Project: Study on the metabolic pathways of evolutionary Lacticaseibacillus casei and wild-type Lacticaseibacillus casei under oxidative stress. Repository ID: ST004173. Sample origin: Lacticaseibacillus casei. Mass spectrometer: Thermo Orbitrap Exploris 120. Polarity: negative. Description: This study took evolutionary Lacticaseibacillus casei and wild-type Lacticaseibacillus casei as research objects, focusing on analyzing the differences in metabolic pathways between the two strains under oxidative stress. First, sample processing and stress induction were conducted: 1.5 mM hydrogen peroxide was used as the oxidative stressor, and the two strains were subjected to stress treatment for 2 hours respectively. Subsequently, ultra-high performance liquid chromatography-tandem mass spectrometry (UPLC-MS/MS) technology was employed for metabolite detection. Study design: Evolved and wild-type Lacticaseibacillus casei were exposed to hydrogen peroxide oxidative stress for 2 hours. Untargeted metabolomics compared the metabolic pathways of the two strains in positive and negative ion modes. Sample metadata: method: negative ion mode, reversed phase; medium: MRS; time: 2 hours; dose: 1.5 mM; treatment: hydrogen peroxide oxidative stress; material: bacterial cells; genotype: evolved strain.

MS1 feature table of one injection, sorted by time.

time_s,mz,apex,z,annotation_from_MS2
35,354.8615,6.3e6,-,
35,406.8751,6.1e6,-,
35,422.8490,5.3e6,-,
35,490.8366,4.7e6,-,
35,474.8627,4.3e6,-,
36,254.9264,1.2e7,-,
36,172.0228,8.5e6,-,
36,232.9445,7.1e6,-,
36,199.0337,4.9e6,-,
36,224.0776,4.1e6,-,
36,164.9571,2.1e7,-,
36,223.9942,4.5e6,-,
36,293.0633,4.4e6,-,
36,180.9310,4.2e6,-,
36,300.8899,4.2e6,-,
36,284.0987,4.4e7,-,
36,104.0353,3.8e7,-,
36,298.1143,3.4e7,-,C10H20NO9-
36,118.0510,2.7e7,-,
36,131.0462,1.8e7,-,
36,311.1097,1.3e7,-,
36,119.0349,7.3e6,-,
36,251.9891,7.2e6,-,
36,284.9159,7.0e6,-,
36,232.9024,6.1e6,-,
36,71.0138,5.5e6,-,
37,78.9590,3.5e7,-,
37,216.9284,3.0e7,-,
37,396.9917,1.5e7,-,
37,336.8873,1.1e7,-,
37,434.8641,9.6e6,-,
37,198.9179,8.6e6,-,
37,266.0047,6.8e6,-,
37,214.0486,6.1e6,-,
37,189.0517,6.0e6,-,
37,450.8381,5.3e6,-,
37,412.9657,5.2e6,-,
37,352.8610,5.2e6,-,
37,266.0881,4.7e6,-,
37,88.0404,4.5e6,-,
37,302.1010,4.5e6,-,
37,312.0937,4.2e6,-,
37,456.8462,3.8e6,-,
37,146.0458,1.3e8,1,C5H9NO4 [M-H]-
37,132.0302,1.2e8,1,C4H7NO4 [M-H]-
37,314.9053,3.6e7,-,
37,89.0244,3.3e7,-,
37,412.8823,2.0e7,-,
37,354.0724,9.2e6,-,
37,230.0071,8.7e6,-,
37,326.1093,8.0e6,-,
37,330.8792,7.8e6,-,
37,294.0830,7.3e6,-,
37,532.8413,6.7e6,-,
37,334.0544,5.3e6,-,
37,428.8562,5.2e6,-,
37,467.0351,4.7e6,-,
37,510.8596,4.1e6,-,
37,548.8152,3.9e6,-,
37,244.0227,3.7e7,1,C5H11NO8P-
37,348.0699,1.4e7,1,
37,167.9972,9.5e6,-,
37,452.0496,5.3e6,-,
37,364.0650,5.0e6,-,
37,277.0328,6.8e8,1,
37,438.1017,2.8e7,1,
37,536.0787,1.2e7,-,
37,763.1913,1.1e7,-,
37,457.0965,5.4e6,-,
37,362.0856,4.3e6,-,
37,376.1014,4.1e6,-,
37,344.1017,3.9e6,-,
38,223.0459,6.9e6,-,
38,375.0099,5.4e6,-,
38,861.1686,4.0e6,1,
38,215.0327,4.4e8,1,
38,96.9696,4.2e8,1,
38,308.0987,1.4e7,1,
38,119.0349,1.3e7,1,
38,259.0224,9.4e6,-,
38,101.0244,9.3e6,-,C4H5O3-
38,275.0174,6.3e6,-,
38,129.0193,6.3e6,-,
38,143.0349,5.6e6,-,
38,158.9254,3.8e6,-,
38,195.0510,7.1e8,1,
38,194.9465,3.0e8,1,
38,176.9359,1.6e8,-,
38,165.0404,1.2e8,1,C5H9O6-
38,225.0616,5.2e7,1,
38,293.0279,3.7e7,1,
38,209.0303,2.1e7,1,Mucic acid; C6H10O8 [M-H]-
38,601.1386,1.9e7,1,
38,406.0757,1.4e7,1,C11H21NO13P-
38,113.0243,1.0e7,-,C5H5O3-
38,391.1094,1.0e7,1,
38,180.0595,7.3e6,1,
38,225.0186,6.6e6,-,
38,378.0798,4.7e6,-,
38,361.0986,4.5e6,-,
38,131.0350,4.1e6,-,
39,292.9234,6.8e7,-,
39,263.0172,1.3e7,-,
39,203.0673,1.3e7,-,
39,71.0138,9.4e6,-,
39,699.1155,8.3e6,1,
39,507.9793,6.2e6,-,
39,399.0949,3.9e7,1,
39,398.0985,9.4e6,-,
39,390.9002,9.3e6,-,
39,98.9738,4.2e6,-,
39,356.9992,4.0e6,-,
39,179.0561,1.0e8,-,
39,439.0863,9.8e7,1,
39,537.0627,4.7e7,1,
39,78.9590,4.7e7,-,
39,135.0299,4.2e7,1,
39,369.0842,2.7e7,1,
39,383.1000,1.7e7,1,
39,339.0737,1.3e7,1,
39,353.0893,9.4e6,1,
39,635.0396,8.5e6,1,
39,233.0068,6.6e6,-,
39,134.9434,5.4e6,-,
39,300.0395,4.4e6,-,
39,382.1035,4.2e6,-,
39,278.0105,1.5e7,-,C5H13NO8PS-
39,402.0104,6.5e6,-,
39,368.0880,6.0e6,-,
39,559.0451,3.9e6,-,
40,161.0456,1.2e7,-,
40,354.0609,9.0e6,1,
40,387.1144,7.3e6,1,
40,180.0336,6.8e6,-,C5H10NO4S-
40,88.9880,6.7e6,-,
40,397.0793,4.8e6,1,
40,367.0686,4.6e6,-,
40,309.0635,4.3e6,-,
40,657.0218,4.2e6,1,
40,304.0341,3.7e6,-,
40,377.0855,2.9e7,1,
40,195.9922,4.6e6,-,
40,337.0584,4.3e6,-,
40,213.0171,3.8e6,-,
40,138.9706,3.8e6,-,
40,132.9463,1.6e7,-,
40,194.9374,1.3e7,-,
40,245.0433,8.8e6,-,C6H14O8P-
40,163.0248,6.2e6,-,C5H7O6-
40,330.0500,4.9e6,-,
40,118.9986,4.9e6,-,
40,210.0078,4.7e6,-,
41,149.0092,2.1e7,-,Tartaric acid; C4H6O6 [M-H]-
41,105.0193,3.0e7,1,
41,149.0455,1.3e7,1,
41,274.1044,1.1e7,1,C10H16N3O6-
41,216.9190,6.4e6,-,
41,421.0067,5.4e6,-,
41,207.0146,4.2e7,1,
41,420.0229,4.8e6,-,
41,444.0336,4.4e6,-,
42,322.0446,1.8e7,1,
42,260.0888,4.4e6,1,C9H14N3O6-
42,216.0989,4.2e6,-,
42,193.0354,4.7e7,1,C6H9O7-
42,346.0556,1.4e7,1,C10H13N5O7P-
42,75.0087,9.5e6,-,
42,362.0505,6.5e6,1,
42,231.0986,5.0e6,1,C9H15N2O5-
42,278.1245,9.1e6,1,C11H20NO7-
42,215.0673,5.0e6,1,
42,305.0180,4.1e6,1,
42,242.0783,4.0e6,1,
43,133.0142,3.5e7,1,Malic acid; C4H6O5 [M-H]-
43,185.0568,4.9e6,1,C7H9N2O4-
43,111.0087,4.0e6,-,
44,78.9590,7.8e6,-,
44,103.0036,5.4e6,-,
44,96.9624,3.8e6,-,
45,277.0329,3.7e7,1,
45,216.9189,1.3e7,-,
45,98.9558,1.2e7,-,
45,78.9590,9.5e6,-,
45,194.9368,1.1e7,-,
45,277.0235,9.1e6,-,
46,439.0748,4.4e6,1,
46,96.9601,3.1e8,1,
46,96.9696,6.6e7,-,
46,216.9094,2.4e7,-,
46,232.8834,6.0e6,-,
46,194.9276,2.7e7,-,
47,111.0088,3.2e7,1,
47,310.9690,1.5e7,1,
47,173.0092,9.0e6,1,C6H5O6-
47,191.0197,6.2e8,1,
48,288.9872,2.8e7,1,C6H9O11S-
48,78.9590,6.4e6,-,
48,240.0184,7.7e6,-,C6H10NO7S-
48,420.9954,4.2e6,1,
48,515.0557,4.0e6,1,
49,323.0286,1.5e7,1,
49,75.0087,6.1e6,-,
50,75.0087,5.0e6,-,
51,89.0243,1.6e8,1,
51,78.9590,4.1e6,-,
51,87.0087,6.9e6,-,C3H3O3-
51,133.0142,6.1e6,-,Malic acid; C4H6O5 [M-H]-
51,89.0244,3.2e8,1,
51,269.0878,2.9e7,1,C9H17O9-
51,101.0244,5.2e6,-,
52,201.0381,4.0e6,1,
52,208.9738,4.0e6,1,
52,78.9590,3.7e6,-,
53,87.0087,6.4e6,-,
53,90.0280,5.3e6,-,
54,308.0988,4.8e6,1,C11H18NO9-
55,128.0353,1.8e7,-,
55,103.0036,1.2e7,1,
55,322.0446,1.5e7,1,
55,75.0087,5.7e6,-,
55,88.9880,4.7e6,-,
56,242.0783,4.4e6,-,
56,346.0555,1.9e7,1,
56,101.0244,5.4e6,-,
56,362.0505,2.7e7,1,
56,189.0041,1.7e7,1,C6H5O7-
57,323.0285,4.0e7,1,
57,305.0180,1.9e7,1,
57,497.0450,1.6e7,1,
57,554.0777,5.4e7,1,
57,538.0828,5.1e7,1,
57,670.0917,4.9e6,-,
57,629.0535,3.9e6,-,
57,191.0196,3.5e9,1,
57,89.0243,1.2e9,1,
57,111.0087,1.9e8,1,C5H3O3-
57,515.0555,8.5e7,1,
57,173.0091,4.8e7,1,
57,87.0087,1.9e7,-,C3H3O3-
57,129.0193,1.3e7,1,
57,288.9872,9.6e6,-,C6H9O11S-
57,686.0864,6.5e6,-,
57,119.0350,4.7e6,-,
57,85.0296,4.3e6,-,C4H5O2-
57,147.0298,3.9e6,-,C5H7O5-
57,435.9579,5.7e6,1,
58,90.0277,3.0e7,-,
58,405.0284,1.4e7,1,
58,536.0672,8.4e6,1,
58,151.0261,4.1e6,-,
59,342.0439,5.2e6,1,
59,128.0353,4.2e8,1,
59,308.0987,2.9e7,1,C11H18NO9-
59,257.0779,2.5e7,1,C10H13N2O6-
59,226.0122,8.1e6,1,
60,96.9696,1.3e7,-,
60,279.0598,8.9e6,1,C10H12N2NaO6-
60,473.0827,4.3e6,1,
60,89.0244,2.7e8,-,
60,372.1046,5.9e7,1,
60,96.9601,3.4e7,-,
60,133.0506,5.5e7,1,
60,279.0390,8.6e6,1,
60,377.1199,5.0e6,1,
60,341.0394,4.2e6,-,
60,341.0287,4.2e6,1,
60,243.0622,2.3e7,1,
60,289.0677,9.9e6,1,
61,116.0353,6.6e6,1,C4H6NO3-
61,333.0939,5.6e6,1,C12H17N2O9-
61,344.0398,3.4e7,1,
61,177.0405,7.0e6,-,
61,342.1192,6.3e6,1,C15H20NO8-
62,321.0493,5.6e6,1,Thymidine 5'-monophosphate; C10H15N2O8P [M-H]-
62,89.0243,2.2e8,-,
62,346.0556,1.1e7,-,C10H13N5O7P-
62,188.0565,6.6e6,1,N-acetyl-dl-glutamic acid; C7H11NO5 [M-H]-
63,96.9696,1.3e7,-,
63,75.0087,5.3e6,-,
63,244.1302,3.9e6,1,
64,428.1786,5.2e6,1,C17H26N5O8-
64,540.1713,6.3e6,1,C18H31N5O12P-
64,245.1143,6.1e6,1,C10H17N2O5-
64,231.1350,4.2e6,1,
64,180.0666,3.2e7,1,
64,229.0829,1.3e7,1,
64,572.2321,7.2e6,1,C22H34N7O11-
64,360.1297,3.9e6,-,
64,199.0724,1.1e7,1,
64,687.2590,5.4e6,1,
65,96.9695,9.3e6,-,
65,173.0091,1.3e7,1,C6H5O6-
65,129.0193,5.0e6,1,
65,314.0994,4.1e6,1,C12H16N3O7-
65,257.0778,3.2e7,1,
65,90.0277,6.2e6,-,
65,75.0087,5.3e6,-,
65,313.1517,4.9e6,1,C13H21N4O5-
66,362.0504,1.6e7,1,
66,575.2318,7.4e6,1,C22H35N6O12-
66,488.1997,6.4e6,1,C19H30N5O10-
66,219.0774,6.0e6,1,C11H11N2O3-
66,292.1401,3.5e7,1,
66,202.1084,5.4e6,1,
67,241.0829,2.2e7,1,C10H13N2O5-
67,117.0192,7.7e7,-,C4H5O4-
67,282.0843,3.2e7,1,
67,173.0931,1.5e7,1,
67,89.0243,1.4e8,-,
67,147.0298,1.0e7,1,C5H7O5-
67,400.1108,7.3e6,1,
67,75.0087,4.6e6,-,
67,550.1651,4.3e6,1,
68,267.0733,9.8e7,1,C10H11N4O5-
68,117.0192,2.3e8,1,C4H5O4-
68,385.0998,1.9e7,1,C14H17N4O9-
68,73.0294,1.2e7,1,
68,535.1542,9.1e6,1,C20H23N8O10-
68,303.0501,4.3e6,1,
68,147.0662,6.6e6,1,C6H11O4-
69,177.0404,4.3e6,1,
69,231.0986,4.6e6,1,
69,410.1665,4.6e6,1,
69,244.1303,4.0e6,1,C10H18N3O4-
69,245.1142,8.3e6,1,
69,130.0509,6.6e6,1,
69,75.0087,4.8e6,-,
70,199.0724,2.0e7,1,C8H11N2O4-
70,585.2876,8.2e6,1,
71,292.1400,7.3e7,1,
71,202.1084,1.3e7,1,
71,301.1517,4.0e6,1,C12H21N4O5-
71,111.0087,1.1e7,-,C5H3O3-
71,259.1298,5.0e7,1,C11H19N2O5-
71,96.9695,7.3e6,-,
71,205.0353,1.1e7,1,2-methylcitrate; C7H10O7 [M-H]-
71,130.0873,1.0e7,1,C6H12NO2-
71,188.0928,5.2e6,1,C8H14NO4-
72,215.0328,8.1e6,1,
72,328.1163,7.6e6,1,
72,87.0087,6.7e6,-,C3H3O3-
72,276.0176,5.5e6,1,
72,85.0294,4.0e6,1,C4H5O2-
73,129.0193,1.5e7,1,
73,173.0092,1.1e7,1,C6H5O6-
73,96.9696,8.0e6,-,
73,161.0455,2.2e7,1,
74,89.0244,1.0e8,-,
74,359.1570,4.0e6,1,C14H23N4O7-
74,87.0087,6.7e6,-,C3H3O3-
75,235.0724,5.1e6,1,C11H11N2O4-
76,201.1245,5.3e6,1,C9H17N2O3-
76,213.1245,4.7e6,1,C10H17N2O3-
77,386.1203,3.9e6,1,C15H20N3O9-
78,89.0244,8.8e7,-,
78,259.1299,1.2e7,1,C11H19N2O5-
78,96.9696,6.1e6,-,
79,187.1089,1.4e7,1,
79,301.1518,4.1e6,1,C12H21N4O5-
81,219.0775,1.5e7,1,C11H11N2O3-
81,87.0088,6.7e6,-,C3H3O3-
81,188.0929,5.7e6,1,C8H14NO4-
81,89.0244,7.7e7,-,
81,252.1466,7.4e6,1,C11H18N5O2-
81,96.9696,5.4e6,-,
85,315.1675,4.7e6,1,C13H23N4O5-
86,96.9696,4.5e6,-,
87,89.0244,6.6e7,-,
87,103.0401,4.9e6,1,C4H7O3-
88,541.2266,4.8e6,1,C22H33N6O10-
89,211.0725,1.6e7,1,C9H11N2O4-
89,187.1089,4.9e6,1,
89,288.1202,3.8e6,1,
90,471.2211,4.0e6,1,C19H31N6O8-
91,75.0087,4.5e6,-,
92,237.0882,6.6e6,1,
92,89.0244,6.1e7,-,
95,244.1303,7.8e6,1,C10H18N3O4-
96,147.0663,8.0e6,1,
97,87.0087,6.2e6,-,C3H3O3-
97,88.9880,5.8e6,-,
100,89.0244,5.3e7,-,C3H5O3-
100,529.2265,6.3e6,1,C21H33N6O10-
100,87.0087,6.1e6,-,C3H3O3-
103,215.1401,5.1e6,1,
104,87.0087,6.1e6,-,C3H3O3-
105,89.0244,5.0e7,-,C3H5O3-
106,87.0088,5.9e6,-,C3H3O3-
108,89.0244,4.7e7,-,
112,89.0244,4.5e7,-,
117,89.0244,4.3e7,-,
122,330.1670,4.5e6,1,
122,318.1670,5.6e6,1,C13H24N3O6-
123,362.1010,3.9e6,1,
123,326.1244,3.0e7,1,
123,388.1724,5.4e6,1,C16H26N3O8-
123,236.0928,4.2e6,1,C12H14NO4-
123,429.0752,6.6e6,1,
123,374.0869,5.2e6,1,
123,288.1565,4.1e6,1,C12H22N3O5-
